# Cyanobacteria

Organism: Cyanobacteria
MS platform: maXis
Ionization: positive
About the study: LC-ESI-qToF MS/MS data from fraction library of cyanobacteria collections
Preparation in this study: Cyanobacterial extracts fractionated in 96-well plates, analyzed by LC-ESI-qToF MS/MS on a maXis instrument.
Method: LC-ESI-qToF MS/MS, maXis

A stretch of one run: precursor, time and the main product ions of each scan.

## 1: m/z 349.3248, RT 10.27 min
347.1376 <1.00> 307.2722 <0.96> 110.0591 <0.92> 265.9656 <0.86> 245.0560 <0.79> 301.1405 <0.77> 347.1969 <0.71>

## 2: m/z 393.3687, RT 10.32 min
391.1202 <1.00> 391.2776 <0.91> 149.0243 <0.89> 161.1301 <0.87> 391.1910 <0.83> 391.3412 <0.70> 158.9581 <0.66>

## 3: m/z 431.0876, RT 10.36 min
226.9542 <1.00> 429.2582 <0.20> 158.9647 <0.13> 429.2278 <0.13> 362.9194 <0.12> 428.2886 <0.10> 195.1210 <0.10> 166.0929 <0.10> 311.2884 <0.10> 415.3618 <0.10> 429.3213 <0.10> 275.1259 <0.09> 294.9243 <0.09> 207.1344 <0.09> 371.2302 <0.08> 393.3472 <0.08> 428.3689 <0.08> 397.2357 <0.08> 428.3277 <0.07> 329.1938 <0.07> 341.2105 <0.07> 429.3672 <0.07> 254.2230 <0.07> 417.2535 <0.07> 428.2206 <0.07> 429.1775 <0.07> 297.2661 <0.07> 320.8828 <0.07>

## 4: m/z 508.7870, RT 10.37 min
507.1782 <1.00> 356.0471 <0.94> 184.8976 <0.86> 183.0625 <0.81> 506.6022 <0.79> 270.3124 <0.78> 439.3008 <0.78> 426.8137 <0.76> 188.1011 <0.75> 425.1793 <0.73> 499.3468 <0.73> 302.1710 <0.71> 395.0775 <0.71> 506.2931 <0.71> 187.1200 <0.70> 226.9466 <0.67> 306.9106 <0.67> 158.9657 <0.65> 395.2357 <0.65> 133.9861 <0.64> 283.1334 <0.60> 371.1615 <0.60> 439.1340 <0.60> 284.3299 <0.59> 381.2369 <0.59> 427.2824 <0.59> 493.4296 <0.59> 435.4561 <0.57>

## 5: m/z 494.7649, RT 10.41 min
492.5511 <1.00> 226.9519 <0.78> 175.1330 <0.50> 492.2940 <0.50> 242.2838 <0.40> 430.9025 <0.36> 172.1136 <0.35> 404.2444 <0.34> 453.8043 <0.34> 149.0189 <0.33> 492.8885 <0.33> 184.9241 <0.32> 363.7953 <0.30> 435.3054 <0.29> 453.7704 <0.27> 158.9621 <0.27> 409.2884 <0.27> 411.1380 <0.26> 451.1380 <0.26> 452.0174 <0.25> 463.2875 <0.25> 365.7979 <0.24> 395.1673 <0.24> 288.9337 <0.23> 454.3427 <0.23> 493.2189 <0.23> 468.2949 <0.22> 427.2907 <0.19>

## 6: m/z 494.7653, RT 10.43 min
226.9515 <1.00> 492.5515 <0.64> 158.9642 <0.54> 289.9290 <0.49> 362.9337 <0.41> 463.2689 <0.40> 265.1874 <0.35> 455.1253 <0.35> 492.6547 <0.35> 427.2933 <0.34> 453.3341 <0.34> 463.7766 <0.33> 259.9646 <0.32> 479.4126 <0.32> 122.0971 <0.31> 437.2505 <0.30> 294.9531 <0.29> 424.8871 <0.29> 268.3298 <0.28> 274.1591 <0.28> 322.9632 <0.28> 389.4376 <0.28> 291.2008 <0.28> 429.1877 <0.28> 449.3018 <0.27> 270.3137 <0.26> 189.0159 <0.26> 287.9640 <0.26>

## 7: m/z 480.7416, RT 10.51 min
228.2314 <1.00> 441.2936 <0.92> 442.3034 <0.92> 226.9507 <0.90> 452.2934 <0.87> 254.1403 <0.84> 237.1479 <0.79> 335.1112 <0.73> 442.2202 <0.69> 248.1308 <0.63> 274.8551 <0.63> 280.1248 <0.62> 381.1783 <0.62> 254.2795 <0.58> 328.0646 <0.58> 347.1744 <0.58> 411.2357 <0.58> 200.0824 <0.56> 282.3169 <0.56> 345.2428 <0.56> 474.7808 <0.56> 349.7119 <0.55> 110.0896 <0.54> 141.1213 <0.54> 257.3055 <0.54> 283.1768 <0.54> 331.1530 <0.54> 382.2084 <0.54>

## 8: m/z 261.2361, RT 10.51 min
259.1165 <1.00> 249.1504 <0.51> 194.1161 <0.50> 166.8938 <0.48> 217.1898 <0.48> 192.0316 <0.42> 259.2823 <0.39> 241.1601 <0.37>

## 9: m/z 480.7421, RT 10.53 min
333.7179 <1.00> 248.1309 <0.94> 442.3020 <0.94> 441.3049 <0.88> 273.7481 <0.84> 413.2591 <0.84> 228.2310 <0.83> 256.2976 <0.81> 465.2914 <0.80> 478.3199 <0.80> 365.8788 <0.77> 254.2768 <0.73> 280.8914 <0.73> 411.2319 <0.73> 243.2782 <0.72> 242.2799 <0.67> 419.0680 <0.66> 454.9124 <0.66> 469.9258 <0.66> 167.0353 <0.64> 255.2836 <0.64> 381.2795 <0.63> 448.2870 <0.63> 158.9581 <0.61> 233.1148 <0.61> 226.9349 <0.59> 255.8306 <0.59> 308.0023 <0.59>

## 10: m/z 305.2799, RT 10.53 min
158.9682 <1.00> 303.1574 <1.00> 264.9904 <0.84> 238.8977 <0.82> 263.1120 <0.80> 303.1043 <0.78>

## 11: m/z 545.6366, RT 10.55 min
293.1294 <1.00> 347.1762 <0.70> 226.9454 <0.67> 283.1994 <0.56> 458.2226 <0.53> 158.9619 <0.50> 209.0509 <0.50> 338.8612 <0.49> 184.8915 <0.48> 185.8830 <0.48> 349.1865 <0.47> 329.9222 <0.46> 388.8602 <0.46> 508.7971 <0.46> 419.2717 <0.44> 543.8431 <0.44> 199.0868 <0.43> 270.9759 <0.42> 333.2118 <0.42> 369.3222 <0.40> 394.7242 <0.40> 478.3976 <0.40> 543.3848 <0.40> 404.1041 <0.39> 542.3361 <0.39> 541.8544 <0.38> 375.2071 <0.37> 422.2904 <0.37>

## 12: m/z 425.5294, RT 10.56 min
415.1940 <1.00> 344.6801 <0.95> 201.1301 <0.90> 175.1118 <0.83> 357.1730 <0.75> 423.2210 <0.73> 185.1324 <0.69> 197.1572 <0.69> 171.0546 <0.68> 423.3029 <0.68> 359.2026 <0.64> 381.0180 <0.64> 266.2152 <0.63> 385.2083 <0.63> 184.8843 <0.61> 226.9491 <0.59> 228.2578 <0.59> 301.2023 <0.59>

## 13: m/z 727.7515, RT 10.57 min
226.9487 <1.00> 249.1120 <0.50> 265.1677 <0.50> 454.9491 <0.47> 90.9773 <0.46> 709.5157 <0.43> 422.8794 <0.42> 253.8812 <0.41> 351.1523 <0.41> 430.8994 <0.41> 510.8501 <0.41> 324.8247 <0.40> 643.3566 <0.40> 322.8806 <0.39> 385.8958 <0.39> 515.3389 <0.39> 595.9140 <0.39> 133.1027 <0.39> 428.9234 <0.39> 419.8694 <0.38> 158.9576 <0.36> 425.4937 <0.35> 458.2098 <0.35> 479.9742 <0.35> 358.7616 <0.34> 447.9154 <0.34> 723.4850 <0.34> 158.9777 <0.33>

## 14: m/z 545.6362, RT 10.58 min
293.1356 <1.00> 419.2771 <0.83> 459.2973 <0.56> 355.3073 <0.41> 333.1654 <0.41> 420.2700 <0.40> 280.9010 <0.34> 206.9880 <0.33> 304.2353 <0.32> 364.7070 <0.32> 460.8123 <0.31> 112.0670 <0.30> 320.8643 <0.30> 481.2666 <0.30> 142.0587 <0.29> 544.0297 <0.29> 216.1177 <0.28> 295.1968 <0.28> 362.9461 <0.28> 185.8915 <0.27> 325.2594 <0.27> 503.5562 <0.27> 171.0863 <0.26> 308.8928 <0.26> 389.2322 <0.26> 500.4669 <0.26> 276.9369 <0.25> 395.0530 <0.25>

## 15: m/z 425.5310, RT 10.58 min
423.2386 <1.00> 335.3367 <0.84> 258.0308 <0.82> 422.7369 <0.82> 288.1128 <0.79> 157.0995 <0.77> 228.2793 <0.77> 155.0637 <0.76> 171.0497 <0.73> 173.1299 <0.65> 255.1115 <0.65> 189.0734 <0.63> 292.8636 <0.60> 267.2132 <0.58> 226.9525 <0.56> 423.2104 <0.48> 423.3161 <0.39>

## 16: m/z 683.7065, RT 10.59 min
226.9496 <1.00> 681.4395 <0.63> 418.9207 <0.62> 441.3227 <0.56> 158.9654 <0.53> 391.9075 <0.52> 613.3366 <0.52> 401.9559 <0.51> 125.0565 <0.48> 357.1511 <0.48> 374.2102 <0.48> 455.2045 <0.48> 420.8042 <0.47> 164.0705 <0.46> 209.0369 <0.46> 666.8225 <0.46> 348.8934 <0.45> 613.0355 <0.43> 614.4009 <0.43> 661.4592 <0.42> 264.9252 <0.41> 379.9437 <0.41> 456.2664 <0.41> 325.0692 <0.40> 680.4760 <0.40> 251.1294 <0.38> 682.1014 <0.38> 554.3565 <0.34>

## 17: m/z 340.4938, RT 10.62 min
338.2672 <1.00> 107.1066 <0.92> 338.3843 <0.73> 326.1950 <0.70> 133.0923 <0.69> 228.0312 <0.65> 305.2200 <0.65> 139.0098 <0.59> 104.0361 <0.58> 301.2150 <0.58> 286.2635 <0.57> 298.3076 <0.57> 229.1081 <0.54> 119.0676 <0.53> 273.1801 <0.53> 255.1385 <0.47> 264.1049 <0.47> 301.1460 <0.47> 338.3384 <0.38>

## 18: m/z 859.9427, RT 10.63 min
441.2998 <1.00> 522.5979 <0.31> 442.3032 <0.27> 226.9501 <0.24> 443.2910 <0.15> 362.9345 <0.10> 455.3092 <0.10> 857.5173 <0.09> 498.8911 <0.09> 411.3750 <0.09> 165.8578 <0.08> 265.9869 <0.08> 270.9766 <0.08> 336.9438 <0.08> 440.2707 <0.08> 583.8622 <0.08> 388.8566 <0.08> 722.0839 <0.08> 425.1401 <0.08> 524.8306 <0.08> 249.1517 <0.07> 403.2518 <0.07> 441.3745 <0.07> 451.9361 <0.07> 321.2192 <0.07> 522.4448 <0.07> 719.8643 <0.07> 447.9142 <0.07>

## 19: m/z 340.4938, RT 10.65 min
135.0067 <1.00> 321.1652 <0.84> 263.7651 <0.80> 271.1250 <0.68> 338.3482 <0.68> 197.1249 <0.64> 273.1862 <0.61> 187.1477 <0.59> 222.9103 <0.57> 216.8124 <0.55> 318.8198 <0.52>

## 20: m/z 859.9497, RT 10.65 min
441.2986 <1.00> 442.2996 <0.36> 316.1667 <0.09> 441.3814 <0.07> 253.0639 <0.06> 352.8978 <0.06> 443.3006 <0.06> 226.9518 <0.06> 500.3045 <0.06> 265.9628 <0.06> 316.2458 <0.06> 660.7936 <0.06> 476.2749 <0.06> 171.0002 <0.05> 320.8613 <0.05> 761.8203 <0.05> 402.9396 <0.05> 563.4047 <0.05> 727.4551 <0.05> 315.1503 <0.05> 392.9577 <0.05> 430.9164 <0.05> 417.9052 <0.05> 671.4833 <0.05> 592.7891 <0.05> 798.8558 <0.05> 482.8409 <0.05> 589.8460 <0.05>

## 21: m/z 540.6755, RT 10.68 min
397.2953 <1.00> 419.2753 <0.60> 523.4194 <0.38> 399.2963 <0.34> 133.0883 <0.33> 502.4864 <0.33> 319.2240 <0.31> 336.9287 <0.31> 286.2924 <0.28> 507.3028 <0.28> 481.8127 <0.26> 441.3005 <0.25> 401.9366 <0.25> 483.2593 <0.25> 226.9492 <0.24> 377.1919 <0.24> 445.2927 <0.24> 285.3204 <0.24> 458.9399 <0.24> 507.8388 <0.24> 109.0588 <0.23> 121.0640 <0.23> 127.0291 <0.23> 185.1167 <0.23> 268.9369 <0.23> 523.4634 <0.23> 169.0186 <0.22> 537.6335 <0.22>

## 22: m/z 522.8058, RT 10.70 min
398.2822 <1.00> 520.3983 <0.86> 442.3029 <0.83> 480.5089 <0.81> 397.2783 <0.78> 299.9573 <0.66> 217.0985 <0.65> 188.1115 <0.64> 255.8491 <0.63> 250.1528 <0.60> 485.3248 <0.60> 489.8015 <0.60> 258.8974 <0.54> 320.8582 <0.54> 227.1322 <0.53> 271.1661 <0.53> 296.3329 <0.53> 177.0607 <0.52> 519.8115 <0.52> 270.3142 <0.51> 309.1724 <0.51> 388.8487 <0.51> 519.3171 <0.51> 439.1519 <0.49> 136.0874 <0.48> 252.8800 <0.48> 389.0254 <0.48> 489.3173 <0.48>

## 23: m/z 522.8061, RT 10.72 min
270.3142 <1.00> 165.0887 <0.58> 252.8767 <0.40> 265.9523 <0.38> 388.8481 <0.37> 271.1597 <0.31> 441.3083 <0.31> 520.5700 <0.31> 419.9917 <0.29> 456.8395 <0.29> 520.4067 <0.29> 185.8796 <0.27> 320.8610 <0.27> 445.9044 <0.27> 184.8854 <0.26> 306.8954 <0.26> 355.2280 <0.26> 269.3049 <0.26> 520.2738 <0.26> 226.9581 <0.25> 167.0862 <0.25> 519.5660 <0.25> 299.9605 <0.24> 321.9053 <0.24> 335.1832 <0.24> 329.1637 <0.24> 410.9926 <0.24> 284.3390 <0.23>

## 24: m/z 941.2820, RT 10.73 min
522.5961 <1.00> 523.6011 <0.39> 226.9502 <0.22> 524.6007 <0.16> 362.9242 <0.16> 158.9594 <0.14> 294.9369 <0.13> 634.8889 <0.11> 508.5696 <0.11> 627.1645 <0.10> 809.8687 <0.10> 315.0279 <0.10> 187.0894 <0.10> 938.6973 <0.10> 285.0674 <0.09> 255.1588 <0.09> 525.3949 <0.09> 338.1877 <0.08> 937.5638 <0.08> 103.0129 <0.08> 878.9998 <0.08> 498.8983 <0.08> 238.9030 <0.08> 281.9319 <0.07> 344.2850 <0.07> 176.9279 <0.07> 267.9679 <0.07> 601.8835 <0.07>

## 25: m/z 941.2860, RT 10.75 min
522.5942 <1.00> 523.5938 <0.57> 939.5877 <0.36> 226.9504 <0.28> 362.9211 <0.16> 430.9097 <0.13> 294.9384 <0.13> 537.9108 <0.11> 634.8710 <0.11> 359.9193 <0.09> 520.5771 <0.09> 682.3286 <0.09> 261.1846 <0.08> 442.2941 <0.08> 875.8523 <0.08> 728.0890 <0.08> 860.7906 <0.07> 216.9223 <0.07> 269.1056 <0.07> 514.4899 <0.07> 536.7993 <0.07> 393.1996 <0.07> 735.4356 <0.07> 264.9311 <0.07> 563.3632 <0.07> 603.5293 <0.07> 702.8694 <0.07> 351.1819 <0.07>

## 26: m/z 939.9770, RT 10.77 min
522.5942 <1.00> 523.6078 <0.30> 226.9530 <0.27> 524.6035 <0.17> 441.2906 <0.13> 520.5759 <0.11> 243.9463 <0.10> 209.0398 <0.09> 257.0729 <0.08> 566.9119 <0.08> 639.4259 <0.08> 937.5473 <0.08> 265.9658 <0.08> 498.9062 <0.08> 521.9644 <0.08> 362.9384 <0.07> 111.0834 <0.07> 937.6465 <0.07> 416.1789 <0.07> 801.8668 <0.07> 884.9398 <0.07> 325.0621 <0.07> 378.8973 <0.07> 711.1080 <0.07> 922.0103 <0.07> 515.7781 <0.06> 770.9714 <0.06> 772.9117 <0.06>

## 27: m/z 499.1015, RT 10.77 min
226.9521 <1.00> 158.9599 <0.31> 362.9250 <0.25> 497.2267 <0.15> 184.8901 <0.13> 495.5606 <0.12> 430.9080 <0.12> 496.5634 <0.11> 141.0101 <0.09> 441.2856 <0.09> 496.3023 <0.08> 496.8229 <0.08> 455.3405 <0.07> 481.2924 <0.07> 265.9561 <0.07> 463.3015 <0.07> 227.9539 <0.07> 496.3489 <0.07> 411.1643 <0.07> 228.9532 <0.06> 297.1249 <0.06> 294.9401 <0.06> 458.4024 <0.06> 463.2586 <0.06> 494.5868 <0.06> 123.0996 <0.06> 365.0796 <0.06> 456.3005 <0.06>

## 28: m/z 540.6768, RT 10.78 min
397.2949 <1.00> 271.1556 <0.92> 267.1157 <0.43> 538.5790 <0.43> 537.5689 <0.40> 537.4046 <0.37> 507.7753 <0.35> 537.3077 <0.32> 134.9965 <0.31> 430.9168 <0.30> 537.6110 <0.30> 82.9455 <0.30> 265.9691 <0.28> 320.8715 <0.28> 200.0991 <0.28> 313.2195 <0.28> 538.6333 <0.28> 133.0754 <0.27> 203.0623 <0.27> 122.0950 <0.26> 158.9554 <0.26> 200.9387 <0.26> 337.8628 <0.26> 443.2832 <0.26> 473.2080 <0.26> 270.9862 <0.26> 337.1354 <0.25> 427.8659 <0.25>

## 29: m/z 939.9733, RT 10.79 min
522.5966 <1.00> 523.5938 <0.38> 524.6099 <0.27> 430.9139 <0.11> 226.9510 <0.10> 583.3790 <0.10> 634.8776 <0.09> 702.8646 <0.07> 538.0883 <0.07> 521.5698 <0.06> 336.9424 <0.06> 662.4086 <0.06> 239.9136 <0.06> 521.9425 <0.05> 536.9398 <0.05> 906.8383 <0.05> 874.5726 <0.05> 296.9917 <0.05> 824.5997 <0.05> 158.9629 <0.05> 878.7729 <0.05> 228.9603 <0.05> 564.2537 <0.05> 874.7727 <0.05> 320.8578 <0.05> 288.9312 <0.05> 489.8997 <0.05> 735.8557 <0.05>

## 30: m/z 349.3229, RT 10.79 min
93.0330 <1.00> 158.9632 <0.87> 319.2632 <0.87> 178.9962 <0.81> 318.1762 <0.77> 347.2497 <0.70> 279.1668 <0.68> 346.3086 <0.68> 214.0231 <0.66> 214.8155 <0.66> 347.2033 <0.55>

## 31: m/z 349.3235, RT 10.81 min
347.1776 <1.00> 226.9484 <0.91> 347.1400 <0.91> 347.2169 <0.77> 200.1639 <0.75> 304.9925 <0.71> 145.0002 <0.67> 283.1900 <0.63> 346.1564 <0.61> 345.1539 <0.56> 165.0073 <0.55> 261.1854 <0.55> 280.6878 <0.53> 311.1245 <0.51> 318.1652 <0.51> 347.3568 <0.48>

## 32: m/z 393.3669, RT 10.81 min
391.2676 <1.00> 158.9641 <0.70> 391.2161 <0.68> 122.0950 <0.57> 315.1416 <0.57> 149.0264 <0.49> 226.9407 <0.46> 309.0259 <0.43> 192.1308 <0.42> 227.0936 <0.42> 157.0996 <0.41> 257.0858 <0.40> 199.1658 <0.39> 383.1579 <0.39> 257.0634 <0.38>

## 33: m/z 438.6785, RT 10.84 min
371.1771 <1.00> 368.9380 <0.70> 188.9838 <0.63> 377.2544 <0.59> 348.1777 <0.57> 343.1765 <0.54> 129.9840 <0.53> 226.9503 <0.53> 189.0166 <0.51> 435.2160 <0.50> 412.4722 <0.49> 185.8813 <0.47> 372.1782 <0.47> 413.8392 <0.47> 435.1579 <0.47> 436.4579 <0.47> 315.1603 <0.46>

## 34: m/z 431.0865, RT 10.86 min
226.9517 <1.00> 158.9651 <0.13> 228.9491 <0.12> 429.3251 <0.11> 429.3637 <0.10> 362.9283 <0.07> 343.1839 <0.06> 429.2963 <0.05> 149.0293 <0.05> 294.9309 <0.05> 362.1935 <0.05> 384.2386 <0.05> 178.1138 <0.05> 415.2569 <0.05> 428.4437 <0.05> 361.2286 <0.04> 142.1256 <0.04> 227.9543 <0.04> 428.2393 <0.04> 231.9714 <0.04> 297.1499 <0.04> 371.2116 <0.04> 215.0492 <0.04> 244.9636 <0.04> 367.1708 <0.04> 320.8833 <0.04> 428.3734 <0.04> 309.2717 <0.04>

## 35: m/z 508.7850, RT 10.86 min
441.2961 <1.00> 442.3062 <0.33> 371.1625 <0.18> 404.7264 <0.15> 226.9504 <0.14> 219.9966 <0.14> 255.1347 <0.14> 439.2265 <0.13> 424.3189 <0.13> 472.2665 <0.13> 233.1030 <0.13> 270.3204 <0.13> 489.7948 <0.13> 493.2487 <0.13> 308.8968 <0.12> 381.1870 <0.12> 492.5993 <0.12> 397.2284 <0.12> 465.4253 <0.12> 471.1154 <0.12> 507.2078 <0.12> 202.0775 <0.12> 270.9773 <0.12> 357.2576 <0.12> 506.2105 <0.12> 242.2928 <0.11> 362.9343 <0.11> 430.9182 <0.11>

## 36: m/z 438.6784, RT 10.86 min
300.9656 <1.00> 422.2231 <0.96> 270.3063 <0.93> 308.8974 <0.93> 380.9113 <0.93> 123.0404 <0.87> 321.0369 <0.85> 346.8129 <0.84> 438.6780 <0.76> 371.2500 <0.75> 391.1845 <0.75> 295.1606 <0.73> 371.1653 <0.73> 217.0730 <0.71> 425.3318 <0.69> 303.1511 <0.67> 329.3315 <0.67> 218.9326 <0.65> 242.2965 <0.65> 362.6973 <0.64>

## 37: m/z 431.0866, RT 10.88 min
226.9501 <1.00> 227.9547 <0.17> 158.9632 <0.15> 429.3195 <0.10> 320.8585 <0.09> 51.0452 <0.07> 254.0618 <0.07> 157.0627 <0.06> 397.7284 <0.06> 267.9596 <0.06> 228.9601 <0.06> 397.2524 <0.06> 217.1171 <0.06> 371.2310 <0.05> 429.1867 <0.05> 286.9770 <0.05> 311.2960 <0.05> 373.2309 <0.05> 415.2516 <0.05> 312.3094 <0.05> 212.1415 <0.05> 184.8828 <0.05> 231.0814 <0.05> 327.9322 <0.05> 229.9879 <0.04> 362.9276 <0.04> 368.8619 <0.04> 149.0221 <0.04>

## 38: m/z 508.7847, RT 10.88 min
441.2972 <1.00> 226.9536 <0.38> 442.3116 <0.32> 256.2896 <0.23> 507.1984 <0.17> 270.9644 <0.13> 271.1478 <0.13> 459.3333 <0.13> 371.1600 <0.12> 373.1848 <0.12> 471.7351 <0.12> 444.1902 <0.12> 172.1216 <0.12> 306.8924 <0.11> 438.2289 <0.11> 271.0757 <0.11> 257.3100 <0.11> 315.1639 <0.11> 381.1756 <0.11> 199.0823 <0.10> 492.3347 <0.10> 213.1163 <0.10> 254.2870 <0.10> 417.2666 <0.10> 506.5656 <0.10> 216.1069 <0.10> 425.1433 <0.10> 443.1970 <0.10>

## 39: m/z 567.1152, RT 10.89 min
226.9513 <1.00> 362.9247 <0.46> 430.9155 <0.34> 158.9634 <0.19> 294.9407 <0.17> 492.2773 <0.12> 249.1700 <0.10> 240.0960 <0.10> 439.2976 <0.09> 497.2578 <0.09> 221.9606 <0.09> 458.2764 <0.09> 357.9012 <0.09> 501.3016 <0.09> 563.5995 <0.09> 295.0856 <0.09> 360.0084 <0.09> 564.8411 <0.09> 565.3773 <0.09> 431.0052 <0.08> 444.5174 <0.08> 532.3405 <0.08> 277.8658 <0.08> 430.9621 <0.08> 498.9021 <0.08> 565.3224 <0.08> 520.5809 <0.08> 523.3354 <0.08>

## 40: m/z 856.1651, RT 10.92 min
441.3002 <1.00> 438.5043 <0.35> 439.5147 <0.27> 442.3069 <0.22> 226.9554 <0.17> 440.5089 <0.14> 583.8785 <0.11> 270.9781 <0.10> 719.8641 <0.09> 787.8342 <0.09> 227.0889 <0.08> 442.3691 <0.08> 566.8795 <0.08> 841.4172 <0.08> 852.5590 <0.08> 300.9804 <0.06> 433.1610 <0.06> 443.3082 <0.06> 580.8423 <0.06> 791.3732 <0.06> 379.9500 <0.06> 158.9715 <0.06> 174.9343 <0.06> 307.2395 <0.06> 427.9016 <0.06> 448.2934 <0.06> 583.9249 <0.06> 853.5502 <0.06>

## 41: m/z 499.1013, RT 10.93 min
226.9518 <1.00> 158.9617 <0.24> 452.4839 <0.23> 455.3133 <0.23> 497.2447 <0.18> 497.3280 <0.18> 294.9361 <0.17> 430.9167 <0.15> 456.3153 <0.13> 441.3076 <0.13> 496.3223 <0.11> 457.2693 <0.11> 497.4276 <0.11> 457.3270 <0.10> 496.5730 <0.10> 224.0195 <0.10> 284.8306 <0.10> 303.1096 <0.10> 430.2042 <0.10> 228.9541 <0.09> 453.4760 <0.09> 248.2161 <0.09> 319.1501 <0.09> 154.9578 <0.09> 359.1745 <0.09> 468.2972 <0.09> 497.5844 <0.09> 90.9721 <0.09>

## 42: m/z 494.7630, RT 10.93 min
226.9526 <1.00> 455.3145 <0.40> 158.9607 <0.32> 362.9302 <0.29> 456.3262 <0.24> 294.9400 <0.22> 463.7768 <0.21> 320.8549 <0.18> 172.1216 <0.18> 423.1273 <0.16> 316.1572 <0.16> 395.1258 <0.16> 349.2554 <0.15> 492.7806 <0.15> 121.0731 <0.15> 270.3195 <0.15> 452.4809 <0.15> 471.7955 <0.15> 242.2842 <0.15> 492.5558 <0.15> 326.0865 <0.14> 493.2047 <0.13> 430.9041 <0.13> 352.1094 <0.13> 378.8407 <0.13> 149.0175 <0.12> 358.0555 <0.12>

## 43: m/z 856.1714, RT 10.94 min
441.2970 <1.00> 438.5018 <0.50> 226.9512 <0.42> 442.3091 <0.28> 439.5024 <0.22> 158.9670 <0.12> 430.9087 <0.12> 379.9154 <0.12> 853.5708 <0.12> 447.8977 <0.12> 583.8721 <0.11> 243.9390 <0.11> 719.8557 <0.11> 836.5626 <0.10> 214.1283 <0.10> 854.5854 <0.09> 362.9249 <0.09> 442.5354 <0.09> 294.9401 <0.09> 315.1546 <0.08> 359.0011 <0.08> 379.3636 <0.08> 566.8904 <0.08> 652.7659 <0.08> 787.8168 <0.08> 214.9589 <0.08> 498.9145 <0.08> 714.5156 <0.08>

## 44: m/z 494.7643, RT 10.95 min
455.3123 <1.00> 226.9507 <0.56> 158.9625 <0.30> 456.3185 <0.25> 492.2808 <0.25> 294.9348 <0.17> 452.4922 <0.15> 493.2506 <0.14> 455.1274 <0.13> 166.0847 <0.13> 294.0049 <0.12> 294.8652 <0.12> 352.1672 <0.12> 491.4097 <0.11> 428.2933 <0.11> 276.8073 <0.11> 271.3363 <0.10> 339.9756 <0.10> 453.3083 <0.10> 493.1313 <0.10> 239.0230 <0.10> 257.0725 <0.10> 252.8725 <0.10> 427.9393 <0.10> 492.5526 <0.10> 308.8049 <0.09> 154.8604 <0.09> 437.2162 <0.09>

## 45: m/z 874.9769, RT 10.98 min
441.2945 <1.00> 455.3085 <0.61> 442.2994 <0.32> 439.5126 <0.28> 226.9486 <0.26> 456.3130 <0.23> 438.5041 <0.19> 430.9002 <0.17> 265.9618 <0.16> 200.9550 <0.11> 256.9700 <0.11> 410.8912 <0.11> 375.2066 <0.10> 634.8534 <0.10> 158.9683 <0.10> 218.9164 <0.10> 249.0018 <0.10> 447.9032 <0.10> 457.3186 <0.10> 519.8375 <0.10> 326.1740 <0.09> 420.0727 <0.09> 872.5318 <0.09> 566.9149 <0.09> 736.8440 <0.09> 172.0055 <0.09> 270.9886 <0.09> 394.0322 <0.09>

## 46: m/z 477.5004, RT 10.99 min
475.2743 <1.00> 475.3455 <1.00> 474.4566 <0.93> 141.1586 <0.67> 474.2242 <0.61> 340.9811 <0.59> 209.0420 <0.55> 270.9713 <0.55> 406.1259 <0.53> 256.9541 <0.52> 441.7458 <0.52> 216.0293 <0.51> 371.1556 <0.51> 474.7139 <0.51> 474.8179 <0.51> 220.1664 <0.48> 257.0689 <0.47> 441.2893 <0.47> 133.0819 <0.46> 308.7171 <0.46> 445.1815 <0.46> 473.8386 <0.46> 276.1618 <0.45> 184.8859 <0.43> 365.3103 <0.43> 461.3032 <0.43> 475.4582 <0.43> 341.1942 <0.42>

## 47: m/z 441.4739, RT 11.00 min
438.5005 <1.00> 439.5049 <0.78> 439.2732 <0.07> 242.2844 <0.07> 371.1614 <0.05> 315.1517 <0.05> 303.9157 <0.04> 394.8774 <0.04> 316.1485 <0.04> 232.1218 <0.04> 436.8907 <0.04> 439.2409 <0.04> 270.2495 <0.04> 171.0027 <0.03> 437.2430 <0.03> 214.2487 <0.03> 372.1650 <0.03> 388.2840 <0.03> 157.0993 <0.03> 237.0156 <0.03> 438.4253 <0.03> 170.1582 <0.03> 305.1590 <0.03> 438.2419 <0.03> 439.4428 <0.03> 374.9992 <0.03> 327.9558 <0.03> 116.0766 <0.03>

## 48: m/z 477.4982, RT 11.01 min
149.0236 <1.00> 475.2897 <0.88> 242.2824 <0.80> 474.4676 <0.77> 441.2888 <0.73> 293.1779 <0.69> 127.1521 <0.61> 475.1556 <0.60> 239.1585 <0.58> 333.1539 <0.57> 475.7774 <0.57> 226.9493 <0.56> 475.0833 <0.52> 475.4593 <0.52> 334.3534 <0.51> 329.2217 <0.50> 341.2279 <0.49> 474.3878 <0.49> 275.1680 <0.48> 316.9875 <0.48> 242.9239 <0.46> 279.1860 <0.46> 459.2583 <0.45> 134.9940 <0.44> 379.1835 <0.44> 475.4923 <0.44> 337.1934 <0.43> 141.1635 <0.42>

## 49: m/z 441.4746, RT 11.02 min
438.5004 <1.00> 439.5049 <0.48> 242.2826 <0.03> 439.0945 <0.03> 217.9050 <0.03> 349.9413 <0.03> 189.1331 <0.03> 363.3091 <0.02> 371.1465 <0.02> 173.1111 <0.02> 433.1488 <0.02> 327.2026 <0.02> 226.9451 <0.02> 252.9577 <0.02> 439.3869 <0.02> 243.2871 <0.02> 138.9711 <0.02> 438.1320 <0.02> 185.8856 <0.02> 399.2589 <0.02> 421.1297 <0.02> 214.2579 <0.02>

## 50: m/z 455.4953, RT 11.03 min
452.4819 <1.00> 315.1606 <0.65> 453.4838 <0.59> 453.1968 <0.54> 453.3290 <0.54> 200.1998 <0.50> 223.9079 <0.50> 243.0662 <0.45> 228.2264 <0.44> 336.9189 <0.43> 398.3450 <0.43> 158.9650 <0.41> 227.1978 <0.41> 320.8635 <0.41> 413.2699 <0.41> 414.2658 <0.41> 452.3087 <0.41> 175.0131 <0.39> 184.8941 <0.38> 220.9791 <0.38> 128.1342 <0.37> 329.2356 <0.37> 367.1495 <0.37> 353.2878 <0.36> 388.8521 <0.36> 184.9752 <0.35> 452.2062 <0.35> 153.1221 <0.34>

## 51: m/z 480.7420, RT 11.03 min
441.2953 <1.00> 442.2993 <0.42> 240.2671 <0.20> 478.2797 <0.19> 258.2794 <0.18> 285.3259 <0.18> 157.1390 <0.17> 256.2900 <0.17> 217.1303 <0.16> 300.1360 <0.15> 462.3371 <0.15> 259.1050 <0.15> 271.3152 <0.15> 443.3071 <0.14> 452.4734 <0.14> 226.9519 <0.13> 412.1143 <0.13> 184.8859 <0.13> 216.9164 <0.13> 440.8014 <0.12> 229.2657 <0.12> 293.1725 <0.11> 359.1464 <0.11>
